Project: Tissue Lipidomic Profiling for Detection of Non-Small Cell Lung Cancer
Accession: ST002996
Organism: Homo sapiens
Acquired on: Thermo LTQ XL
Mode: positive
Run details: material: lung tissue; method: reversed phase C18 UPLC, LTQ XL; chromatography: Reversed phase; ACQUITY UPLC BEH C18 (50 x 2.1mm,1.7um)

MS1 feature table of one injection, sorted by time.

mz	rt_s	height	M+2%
102.127	892	5.5e5	-
61.064	897	3.9e5	-
121.122	899	1.1e6	-
815.698	901	1.1e6	5
59.060	901	5.1e5	-
64.015	901	4.3e5	-
846.617	901	1.2e5	-
84.080	903	7.4e5	-
102.091	903	4.8e5	-
827.696	903	1.4e5	8
121.122	906	1.1e6	-
789.681	906	1.5e5	7
801.683	908	1.3e6	4
89.077	908	6.5e4	-
614.567	910	1.3e5	-
619.523	910	6.0e4	-
102.127	912	8.6e5	-
64.015	912	5.5e5	-
103.111	912	3.0e5	-
640.584	912	2.6e5	3
384.346	915	6.2e5	-
406.327	915	6.9e4	-
102.091	917	4.6e5	-
670.608	919	2.4e5	-
648.627	922	2.2e6	4
84.080	922	8.2e5	-
59.060	922	6.4e5	-
102.091	922	5.5e5	-
841.711	922	1.8e5	9
72.071	922	1.2e5	-
79.074	922	1.1e5	-
815.699	924	7.1e6	11
121.122	924	1.3e6	-
59.060	924	7.9e5	-
622.610	924	3.3e5	6
61.064	926	4.1e5	-
837.676	926	7.7e4	-
121.122	928	1.3e6	-
78.091	928	2.2e5	-
103.111	931	3.3e5	-
102.127	933	1.0e6	-
64.015	933	4.4e5	-
650.640	933	7.5e4	-
84.080	935	7.8e5	-
61.064	935	3.6e5	-
64.015	937	4.9e5	-
636.625	940	8.9e4	-
84.080	942	7.7e5	-
102.127	947	1.0e6	-
64.015	947	4.7e5	-
406.327	947	7.5e4	-
90.976	947	6.3e4	-
121.122	951	1.3e6	-
103.111	951	3.6e5	-
650.643	954	1.7e6	3
84.080	954	8.0e5	-
102.091	954	5.5e5	-
64.015	954	5.2e5	-
672.624	954	2.3e5	-
102.127	956	1.0e6	-
59.060	956	2.8e5	-
60.080	956	6.5e4	-
102.127	963	1.1e6	-
64.015	965	4.3e5	-
61.064	965	3.4e5	-
64.015	967	4.4e5	-
103.111	967	3.7e5	-
64.015	970	4.3e5	-
90.976	970	7.3e4	-
84.080	972	6.9e5	-
64.015	974	4.8e5	-
61.064	974	2.1e5	-
102.091	979	4.4e5	-
121.122	981	1.6e6	-
102.127	981	1.1e6	-
102.091	984	5.1e5	-
103.111	984	4.4e5	-
64.015	984	4.2e5	-
880.714	984	1.5e5	11
61.064	990	3.9e5	-
59.060	990	2.5e5	-
103.111	995	4.6e5	-
64.015	995	3.7e5	-
102.091	997	5.0e5	-
78.091	997	2.1e5	-
84.080	1000	8.9e5	-
79.074	1000	1.2e5	-
896.765	1000	9.0e4	17
59.060	1002	4.8e5	-
84.080	1004	8.8e5	-
64.015	1006	3.9e5	-
84.080	1011	8.2e5	-
121.122	1015	1.9e6	-
872.769	1015	1.0e6	8
102.127	1015	1.0e6	-
84.080	1015	8.9e5	-
102.091	1015	5.6e5	-
103.111	1015	5.2e5	-
61.064	1015	5.1e5	-
78.091	1015	4.5e5	-
898.782	1015	2.7e5	14
846.750	1015	1.6e5	14
820.734	1015	7.2e4	12
64.015	1018	4.7e5	-
121.122	1020	1.8e6	-
84.080	1020	9.0e5	-
102.127	1025	1.1e6	-
64.015	1025	4.8e5	-
121.122	1029	2.1e6	-
102.127	1029	9.9e5	-
874.784	1031	2.0e6	7
84.080	1031	9.1e5	-
102.091	1031	6.6e5	-
64.015	1031	5.7e5	-
103.111	1031	5.7e5	-
848.767	1031	4.4e5	10
900.798	1031	3.5e5	14
666.615	1031	1.9e5	-
97.200	1031	9.4e4	-
822.749	1031	9.1e4	16
121.122	1034	2.2e6	-
61.064	1034	7.1e5	-
59.060	1034	6.4e5	2
84.080	1038	9.0e5	-
102.127	1040	1.1e6	-
84.080	1045	8.5e5	-
102.127	1047	1.2e6	-
121.122	1049	2.1e6	-
876.800	1049	8.9e5	8
102.091	1049	5.8e5	-
103.111	1049	5.6e5	-
850.782	1049	1.9e5	11
902.814	1049	1.7e5	14
84.080	1052	9.0e5	-
90.976	1061	8.3e4	-
84.080	1063	7.2e5	-
64.015	1063	3.7e5	-
61.064	1063	2.6e5	-
102.127	1066	1.1e6	-
121.122	1072	1.8e6	-
102.127	1072	1.0e6	-
103.111	1072	5.8e5	-
61.064	1072	2.4e5	-
